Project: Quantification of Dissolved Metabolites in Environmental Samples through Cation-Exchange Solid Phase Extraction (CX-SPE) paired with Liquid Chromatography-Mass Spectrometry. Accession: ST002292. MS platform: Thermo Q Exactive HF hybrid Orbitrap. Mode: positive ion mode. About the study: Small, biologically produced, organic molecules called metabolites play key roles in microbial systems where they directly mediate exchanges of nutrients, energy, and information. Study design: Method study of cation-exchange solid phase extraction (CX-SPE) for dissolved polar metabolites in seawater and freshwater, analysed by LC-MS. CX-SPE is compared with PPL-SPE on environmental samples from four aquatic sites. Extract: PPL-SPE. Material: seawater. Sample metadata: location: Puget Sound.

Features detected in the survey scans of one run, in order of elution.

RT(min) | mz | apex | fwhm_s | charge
9.47 | 100.051 | 1.6e5 | 4 | -
9.47 | 177.113 | 1.6e5 | 4 | -
9.47 | 143.118 | 1.5e5 | 8 | -
9.47 | 127.098 | 1.5e5 | 6 | -
9.47 | 139.087 | 1.5e5 | 5 | -
9.47 | 170.093 | 1.5e5 | 5 | -
9.47 | 148.087 | 1.5e5 | 6 | -
9.47 | 138.066 | 1.4e5 | 5 | -
9.47 | 123.092 | 1.4e5 | 9 | -
9.47 | 178.109 | 1.4e5 | 6 | -
9.47 | 139.123 | 1.3e5 | 5 | -
9.47 | 198.124 | 1.2e5 | 10 | -
9.47 | 175.098 | 1.2e5 | 7 | -
9.47 | 157.097 | 1.1e5 | 7 | -
9.47 | 153.077 | 1.1e5 | 6 | -
9.47 | 153.102 | 9.9e4 | 6 | -
9.47 | 197.103 | 9.6e4 | 7 | -
9.47 | 96.056 | 9.3e4 | 13 | -
9.47 | 141.113 | 9.2e4 | 5 | -
9.47 | 180.113 | 9.2e4 | 5 | -
9.47 | 189.114 | 9.1e4 | 6 | -
9.47 | 155.082 | 8.8e4 | 7 | -
9.47 | 382.130 | 8.4e4 | 95 | -
9.47 | 108.056 | 8.0e4 | 7 | -
9.47 | 195.088 | 7.8e4 | 6 | -
9.47 | 137.107 | 7.6e4 | 5 | -
9.47 | 89.035 | 7.5e4 | 8 | -
9.47 | 204.124 | 7.5e4 | 8 | -
9.47 | 134.071 | 7.5e4 | 6 | -
9.47 | 234.134 | 7.4e4 | 7 | -
9.47 | 164.082 | 7.3e4 | 4 | -
9.47 | 123.055 | 7.0e4 | 6 | -
9.47 | 176.092 | 7.0e4 | 6 | -
9.47 | 232.119 | 6.1e4 | 27 | -
9.47 | 216.124 | 6.1e4 | 9 | -
9.47 | 169.097 | 6.0e4 | 6 | -
9.47 | 229.118 | 5.8e4 | 12 | -
9.47 | 127.050 | 5.6e4 | 10 | -
9.47 | 162.103 | 5.1e4 | 5 | -
9.47 | 247.130 | 4.7e4 | 8 | -
9.47 | 157.134 | 4.7e4 | 8 | -
9.47 | 161.092 | 4.6e4 | 9 | -
9.47 | 194.129 | 4.6e4 | 8 | -
9.47 | 121.076 | 4.4e4 | 11 | -
9.47 | 137.071 | 4.1e4 | 9 | -
9.47 | 217.107 | 4.1e4 | 26 | -
9.47 | 185.129 | 3.2e4 | 14 | -
9.47 | 167.154 | 2.8e4 | 12 | -
9.49 | 146.092 | 1.1e5 | 7 | -
9.49 | 143.082 | 1.0e5 | 5 | -
9.49 | 160.108 | 7.9e4 | 4 | -
9.49 | 141.066 | 7.7e4 | 6 | -
9.49 | 202.109 | 7.6e4 | 5 | -
9.49 | 133.063 | 3.6e4 | 18 | -
9.49 | 76.076 | 3.3e4 | 9 | -
9.49 | 420.120 | 3.2e4 | 20 | -
9.50 | 245.114 | 2.7e4 | 6 | -
9.50 | 68.050 | 2.2e4 | 15 | -
9.52 | 656.252 | 2.5e4 | 32 | -
9.52 | 176.139 | 2.3e4 | 16 | -
9.53 | 239.089 | 8.3e4 | 14 | -
9.53 | 678.996 | 2.6e4 | 85 | -
9.53 | 368.600 | 2.4e4 | 16 | -
9.53 | 180.102 | 2.2e4 | 41 | -
9.53 | 302.305 | 1.9e4 | 8 | -
9.55 | 447.159 | 6.3e4 | 45 | -
9.58 | 474.144 | 3.0e4 | 23 | -
9.58 | 352.047 | 2.5e4 | 21 | -
9.58 | 114.055 | 2.0e4 | 8 | -
9.58 | 136.076 | 1.7e4 | 6 | -
9.59 | 106.087 | 9.6e4 | 417 | -
9.59 | 106.053 | 6.8e4 | 26 | -
9.59 | 251.223 | 2.5e4 | 13 | -
9.59 | 152.071 | 2.4e4 | 22 | -
9.59 | 199.097 | 2.3e4 | 10 | -
9.59 | 181.086 | 2.1e4 | 9 | -
9.59 | 89.060 | 1.8e4 | 7 | -
9.59 | 289.176 | 1.8e4 | 14 | -
9.61 | 461.139 | 4.1e4 | 38 | -
9.61 | 442.274 | 3.6e4 | 88 | -
9.61 | 329.280 | 2.9e4 | 148 | -
9.61 | 371.092 | 2.7e4 | 115 | -
9.61 | 224.100 | 2.1e4 | 9 | -
9.61 | 186.221 | 2.0e4 | 14 | -
9.61 | 97.065 | 1.7e4 | 7 | -
9.63 | 236.081 | 4.1e4 | 75 | -
9.63 | 722.509 | 2.7e4 | 124 | -
9.63 | 145.985 | 1.9e4 | 13 | -
9.63 | 353.207 | 1.9e4 | 32 | -
9.63 | 158.118 | 1.8e4 | 9 | -
9.64 | 144.102 | 6.3e4 | 219 | -
9.64 | 299.160 | 3.2e4 | 67 | -
9.64 | 466.990 | 2.9e4 | 74 | -
9.64 | 421.200 | 2.8e4 | 55 | -
9.64 | 275.091 | 2.7e4 | 91 | -
9.64 | 121.029 | 2.1e4 | 53 | -
9.64 | 198.149 | 2.1e4 | 21 | -
9.64 | 397.973 | 2.1e4 | 24 | -
9.64 | 407.050 | 2.0e4 | 47 | -
9.66 | 441.271 | 1.0e5 | 186 | -
9.66 | 119.090 | 3.0e4 | 614 | -
9.66 | 237.076 | 2.8e4 | 43 | -
9.66 | 232.061 | 2.0e4 | 13 | -
9.66 | 109.101 | 2.0e4 | 9 | -
9.66 | 540.230 | 1.7e4 | 14 | -
9.66 | 267.084 | 1.7e4 | 13 | -
9.66 | 315.300 | 1.7e4 | 8 | -
9.67 | 385.197 | 2.0e4 | 21 | -
9.69 | 340.123 | 2.4e4 | 16 | -
9.71 | 539.227 | 6.8e4 | 100 | -
9.71 | 246.243 | 3.4e4 | 133 | -
9.71 | 199.119 | 2.2e4 | 10 | -
9.71 | 89.108 | 2.0e4 | 57 | -
9.71 | 222.113 | 2.0e4 | 13 | -
9.71 | 140.986 | 1.9e4 | 12 | -
9.71 | 247.130 | 1.7e4 | 5 | -
9.72 | 158.081 | 2.7e4 | 109 | -
9.72 | 469.704 | 2.2e4 | 22 | -
9.72 | 313.996 | 2.2e4 | 15 | -
9.74 | 166.086 | 8.8e4 | 13 | -
9.74 | 226.108 | 2.1e4 | 26 | -
9.77 | 185.140 | 2.2e4 | 10 | -
9.77 | 226.211 | 1.7e4 | 11 | -
9.78 | 216.095 | 2.1e4 | 55 | -
9.78 | 104.107 | 2.0e4 | 14 | -
9.78 | 425.179 | 1.9e4 | 9 | -
9.80 | 106.053 | 5.6e4 | 11 | -
9.80 | 150.112 | 1.8e4 | 24 | -
9.82 | 190.144 | 6.0e4 | 11 | -
9.82 | 138.055 | 2.1e4 | 6 | -
9.83 | 105.074 | 6.1e4 | 95 | -
9.83 | 220.119 | 4.0e4 | 17 | -
9.83 | 182.092 | 2.9e4 | 9 | -
9.83 | 218.103 | 2.7e4 | 16 | -
9.83 | 209.140 | 2.5e4 | 14 | -
9.83 | 200.103 | 2.5e4 | 10 | -
9.83 | 191.093 | 2.4e4 | 16 | -
9.83 | 88.087 | 2.3e4 | 13 | -
9.83 | 175.108 | 2.3e4 | 27 | -
9.83 | 159.113 | 2.2e4 | 18 | -
9.83 | 169.145 | 2.1e4 | 16 | -
9.83 | 211.119 | 2.0e4 | 6 | -
9.83 | 197.140 | 2.0e4 | 6 | -
9.83 | 161.082 | 1.8e4 | 9 | -
9.83 | 397.398 | 1.8e4 | 22 | -
9.83 | 227.581 | 1.7e4 | 13 | -
9.83 | 217.107 | 1.7e4 | 6 | -
9.85 | 116.082 | 7.0e4 | 18 | -
9.85 | 227.089 | 3.6e4 | 11 | -
9.85 | 123.081 | 3.0e4 | 77 | -
9.85 | 154.050 | 2.2e4 | 9 | -
9.85 | 232.061 | 2.2e4 | 33 | -
9.85 | 136.076 | 2.1e4 | 11 | -
9.85 | 142.061 | 2.1e4 | 9 | -
9.85 | 103.051 | 2.0e4 | 27 | -
9.86 | 160.108 | 6.0e4 | 15 | -
9.86 | 133.063 | 3.2e4 | 15 | -
9.86 | 505.221 | 2.1e4 | 10 | -
9.86 | 140.986 | 1.8e4 | 8 | -
9.88 | 213.094 | 1.2e5 | 66 | -
9.88 | 339.621 | 8.7e4 | 43 | -
9.88 | 124.041 | 3.2e4 | 23 | -
9.88 | 532.720 | 2.4e4 | 25 | -
9.88 | 250.178 | 2.0e4 | 7 | -
9.89 | 106.053 | 6.1e4 | 4 | -
9.89 | 224.100 | 2.3e4 | 16 | -
9.91 | 105.045 | 1.0e5 | 5 | -
9.91 | 251.055 | 6.1e4 | 88 | -
9.91 | 458.024 | 3.4e4 | 154 | -
9.91 | 352.047 | 2.6e4 | 95 | -
9.91 | 275.103 | 2.1e4 | 58 | -
9.91 | 315.300 | 2.0e4 | 6 | -
9.91 | 224.092 | 1.8e4 | 12 | -
9.91 | 97.065 | 1.7e4 | 17 | -
9.93 | 410.374 | 1.7e4 | 8 | -
9.94 | 203.053 | 1.9e4 | 9 | -
9.96 | 158.154 | 5.3e4 | 57 | -
9.96 | 128.071 | 1.9e4 | 29 | -
9.96 | 122.006 | 1.8e4 | 15 | -
9.96 | 135.044 | 1.8e4 | 109 | -
9.96 | 210.112 | 1.8e4 | 12 | -
9.96 | 252.137 | 1.8e4 | 7 | -
9.97 | 130.098 | 1.7e5 | 6 | -
9.97 | 102.067 | 1.5e5 | 22 | -
9.97 | 128.118 | 8.2e4 | 18 | -
9.97 | 130.134 | 5.2e4 | 7 | -
9.97 | 183.124 | 5.1e4 | 7 | -
9.97 | 158.129 | 3.9e4 | 8 | -
9.97 | 171.124 | 3.7e4 | 6 | -
9.97 | 194.104 | 3.5e4 | 25 | -
9.97 | 113.082 | 3.2e4 | 6 | -
9.97 | 142.134 | 2.6e4 | 21 | -
9.97 | 234.134 | 2.6e4 | 22 | -
9.97 | 178.098 | 2.5e4 | 11 | -
9.97 | 181.145 | 2.2e4 | 5 | -
9.97 | 191.129 | 1.8e4 | 21 | -
9.99 | 340.123 | 2.3e4 | 18 | -
9.99 | 158.118 | 1.9e4 | 17 | -
10.00 | 153.113 | 1.1e5 | 9 | -
10.00 | 117.102 | 8.1e4 | 9 | -
10.00 | 156.113 | 7.1e4 | 9 | -
10.00 | 139.098 | 6.8e4 | 24 | -
10.00 | 157.108 | 5.7e4 | 7 | -
10.00 | 273.145 | 4.7e4 | 14 | -
10.00 | 164.093 | 4.3e4 | 23 | -
10.00 | 208.119 | 4.0e4 | 9 | -
10.00 | 197.140 | 3.6e4 | 6 | -
10.00 | 98.080 | 3.3e4 | 21 | -
10.00 | 165.077 | 3.3e4 | 11 | -
10.00 | 127.098 | 3.1e4 | 19 | -
10.00 | 155.118 | 2.9e4 | 23 | -
10.00 | 124.041 | 2.7e4 | 12 | -
10.00 | 245.063 | 2.3e4 | 10 | -
10.00 | 205.108 | 2.3e4 | 15 | -
10.00 | 68.050 | 2.3e4 | 22 | -
10.00 | 247.130 | 2.2e4 | 13 | -
10.00 | 157.134 | 2.1e4 | 26 | -
10.00 | 222.135 | 2.1e4 | 19 | -
10.00 | 218.103 | 2.1e4 | 9 | -
10.02 | 225.087 | 5.9e4 | 12 | -
10.02 | 106.053 | 4.7e4 | 4 | -
10.02 | 126.077 | 2.9e4 | 5 | -
10.02 | 408.165 | 2.7e4 | 8 | -
10.02 | 155.082 | 2.3e4 | 18 | -
10.02 | 162.112 | 2.2e4 | 30 | -
10.02 | 103.956 | 1.7e4 | 16 | -
10.04 | 240.108 | 7.0e4 | 10 | -
10.04 | 288.290 | 2.8e4 | 133 | -
10.04 | 149.060 | 2.0e4 | 32 | -
10.04 | 224.092 | 1.9e4 | 24 | -
10.04 | 229.199 | 1.7e4 | 7 | -
10.04 | 189.019 | 1.7e4 | 9 | -
10.05 | 160.133 | 1.9e5 | 13 | 1
10.07 | 227.053 | 2.8e4 | 16 | -
10.07 | 316.188 | 2.3e4 | 31 | -
10.07 | 180.044 | 1.8e4 | 22 | -
10.08 | 370.962 | 3.1e4 | 152 | -
10.08 | 129.041 | 2.9e4 | 14 | -
10.08 | 274.187 | 1.9e4 | 12 | -
10.10 | 411.989 | 1.7e5 | 353 | -
10.10 | 102.128 | 1.3e5 | 30 | -
10.10 | 574.205 | 1.8e4 | 7 | -
10.12 | 86.061 | 1.8e5 | 80 | -
10.12 | 174.011 | 7.2e4 | 13 | -
10.12 | 152.029 | 5.9e4 | 12 | -
10.12 | 106.053 | 5.3e4 | 9 | -
10.12 | 385.099 | 3.5e4 | 12 | -
10.12 | 133.063 | 2.5e4 | 6 | -
10.12 | 167.154 | 2.2e4 | 157 | -
10.12 | 128.057 | 2.2e4 | 7 | -
10.12 | 209.103 | 2.1e4 | 8 | -
10.13 | 146.118 | 5.8e4 | 106 | -
10.13 | 347.145 | 3.6e4 | 17 | -
10.13 | 171.074 | 3.0e4 | 9 | -
10.13 | 106.065 | 2.0e4 | 8 | -
10.15 | 112.062 | 8.1e4 | 18 | -
10.15 | 96.056 | 6.0e4 | 19 | -
10.15 | 120.056 | 3.9e4 | 16 | -
10.15 | 97.051 | 2.5e4 | 14 | -
10.15 | 144.081 | 2.0e4 | 12 | -
10.16 | 246.108 | 4.0e4 | 11 | -
10.16 | 84.081 | 2.4e4 | 27 | -
10.16 | 127.062 | 2.1e4 | 22 | -
10.16 | 186.221 | 1.8e4 | 8 | -
10.16 | 540.230 | 1.7e4 | 21 | -
10.16 | 112.040 | 1.7e4 | 17 | -
10.16 | 298.176 | 1.6e4 | 12 | -
10.18 | 449.337 | 2.4e4 | 105 | -
10.18 | 133.063 | 2.4e4 | 7 | -
10.18 | 98.097 | 2.2e4 | 68 | -
10.18 | 142.123 | 2.1e4 | 59 | -
10.18 | 252.137 | 1.8e4 | 18 | -
10.18 | 219.047 | 1.7e4 | 8 | -
10.19 | 405.199 | 1.3e5 | 211 | -
10.19 | 135.067 | 2.4e4 | 30 | -
10.19 | 198.149 | 2.2e4 | 33 | -
10.19 | 114.055 | 1.7e4 | 7 | -
10.21 | 105.045 | 1.1e5 | 19 | -
10.21 | 178.108 | 2.5e4 | 11 | -
10.21 | 236.149 | 2.3e4 | 14 | -
10.21 | 384.221 | 2.3e4 | 41 | -
10.21 | 122.060 | 2.2e4 | 40 | -
10.21 | 136.076 | 2.2e4 | 25 | -
10.21 | 120.081 | 2.1e4 | 32 | -
10.21 | 70.041 | 2.0e4 | 21 | -
10.21 | 108.081 | 1.9e4 | 12 | -
10.21 | 98.080 | 1.8e4 | 12 | -
10.21 | 99.075 | 1.7e4 | 9 | -
10.21 | 159.113 | 1.7e4 | 5 | -
10.21 | 158.096 | 1.7e4 | 16 | -
10.21 | 475.704 | 1.6e4 | 8 | -
10.21 | 227.581 | 1.6e4 | 23 | -
10.22 | 124.041 | 2.6e4 | 11 | -
10.22 | 227.089 | 1.7e4 | 8 | -
10.22 | 113.046 | 1.7e4 | 25 | -
10.24 | 429.198 | 2.2e4 | 11 | -
10.24 | 224.100 | 2.1e4 | 265 | -
10.24 | 167.070 | 1.7e4 | 9 | -
10.26 | 353.936 | 5.9e4 | 156 | -
10.26 | 410.374 | 1.6e4 | 23 | -
10.27 | 225.073 | 1.2e5 | 12 | -
10.27 | 105.045 | 9.7e4 | 4 | -
10.27 | 256.059 | 5.2e4 | 144 | -
10.27 | 208.170 | 2.0e4 | 6 | -
10.27 | 139.075 | 1.9e4 | 20 | -
10.27 | 176.139 | 1.6e4 | 19 | -
10.29 | 138.055 | 1.7e4 | 17 | -
10.30 | 312.276 | 3.4e4 | 70 | -
10.30 | 242.223 | 3.3e4 | 32 | -
10.30 | 202.180 | 1.9e4 | 31 | -
10.30 | 136.994 | 1.6e4 | 12 | -
10.32 | 429.016 | 1.8e5 | 341 | -
10.32 | 464.993 | 3.4e4 | 65 | -
10.32 | 128.107 | 3.3e4 | 58 | -
10.32 | 313.996 | 2.1e4 | 27 | -
10.34 | 447.691 | 6.2e4 | 66 | -
10.34 | 406.203 | 3.1e4 | 177 | -
10.34 | 140.057 | 2.8e4 | 64 | -
10.34 | 302.305 | 2.0e4 | 153 | -
10.34 | 212.258 | 1.8e4 | 9 | -
10.35 | 360.150 | 2.2e4 | 9 | -
10.35 | 279.159 | 1.6e4 | 14 | -
10.37 | 105.045 | 9.4e4 | 5 | -
10.37 | 431.014 | 8.9e4 | 334 | -
10.37 | 180.102 | 2.0e4 | 15 | -
10.37 | 251.223 | 1.7e4 | 11 | -
10.37 | 219.047 | 1.7e4 | 19 | -
10.38 | 124.041 | 3.2e4 | 6 | -
10.38 | 131.126 | 2.9e4 | 146 | -
10.38 | 93.034 | 2.1e4 | 47 | -
10.38 | 209.154 | 1.9e4 | 19 | -
10.38 | 430.022 | 1.9e4 | 74 | -
10.38 | 340.123 | 1.7e4 | 13 | -
10.40 | 133.063 | 2.5e4 | 12 | -
10.40 | 205.068 | 2.3e4 | 19 | -
10.40 | 299.160 | 1.7e4 | 8 | -
10.40 | 253.068 | 1.6e4 | 10 | -
10.41 | 244.118 | 1.7e4 | 34 | -
10.46 | 105.045 | 1.1e5 | 13 | -
10.48 | 195.076 | 2.1e4 | 10 | -
10.48 | 277.089 | 2.0e4 | 9 | -
10.48 | 273.146 | 1.9e4 | 13 | -
10.48 | 424.185 | 1.9e4 | 9 | -
10.48 | 318.300 | 1.9e4 | 27 | -
10.49 | 126.077 | 2.8e4 | 39 | -
10.49 | 130.134 | 2.8e4 | 26 | -
10.49 | 86.072 | 1.8e4 | 14 | -
10.49 | 227.583 | 1.8e4 | 7 | -
10.49 | 218.139 | 1.7e4 | 18 | -
10.51 | 68.050 | 1.7e4 | 102 | -
10.53 | 106.053 | 4.9e4 | 6 | -
10.53 | 100.040 | 2.6e4 | 79 | -
10.53 | 213.073 | 2.2e4 | 9 | -
10.53 | 200.103 | 2.1e4 | 9 | -
10.53 | 88.087 | 2.1e4 | 8 | -
10.53 | 185.140 | 1.8e4 | 7 | -
10.54 | 202.108 | 2.8e4 | 18 | -
10.54 | 169.097 | 2.3e4 | 31 | -
10.54 | 191.092 | 1.9e4 | 8 | -
10.54 | 91.042 | 1.7e4 | 14 | -
10.54 | 164.920 | 1.7e4 | 9 | -
10.56 | 133.063 | 2.8e4 | 6 | -
10.56 | 131.162 | 2.2e4 | 35 | -
10.56 | 67.030 | 1.9e4 | 186 | -
10.57 | 355.934 | 2.7e4 | 128 | -
10.57 | 97.065 | 1.9e4 | 28 | -
10.57 | 216.096 | 1.9e4 | 8 | -
10.57 | 353.207 | 1.7e4 | 61 | -
10.59 | 106.053 | 5.8e4 | 8 | -
10.59 | 397.973 | 2.3e4 | 60 | -
10.60 | 212.033 | 1.1e5 | 188 | -
10.60 | 133.062 | 2.5e4 | 13 | -
10.60 | 233.063 | 2.4e4 | 16 | -
10.60 | 218.103 | 2.0e4 | 10 | -
10.60 | 143.040 | 1.9e4 | 47 | -
10.60 | 407.050 | 1.9e4 | 11 | -
10.60 | 222.113 | 1.6e4 | 14 | -
10.62 | 413.987 | 7.4e4 | 339 | -
10.62 | 467.147 | 3.4e4 | 86 | -
10.62 | 448.193 | 3.2e4 | 73 | -
10.62 | 266.173 | 2.1e4 | 87 | -
10.62 | 134.118 | 1.7e4 | 24 | -
10.64 | 130.098 | 1.8e5 | 4 | -
10.64 | 169.108 | 9.4e4 | 5 | -
10.64 | 155.093 | 7.9e4 | 4 | -
10.64 | 139.098 | 7.7e4 | 4 | -
10.64 | 123.067 | 7.7e4 | 10 | -
10.64 | 88.096 | 7.6e4 | 4 | -
10.64 | 170.093 | 6.8e4 | 6 | -
10.64 | 167.093 | 6.5e4 | 12 | -
10.64 | 156.113 | 6.3e4 | 6 | -
10.64 | 158.092 | 5.8e4 | 14 | -
10.64 | 172.108 | 5.0e4 | 15 | -
10.64 | 98.080 | 3.1e4 | 23 | -
10.64 | 180.113 | 2.9e4 | 66 | -
10.64 | 246.134 | 2.6e4 | 31 | -
10.64 | 216.124 | 2.6e4 | 23 | -
10.64 | 187.097 | 1.9e4 | 12 | -
10.64 | 114.055 | 1.8e4 | 36 | -
10.64 | 84.081 | 1.7e4 | 4 | -
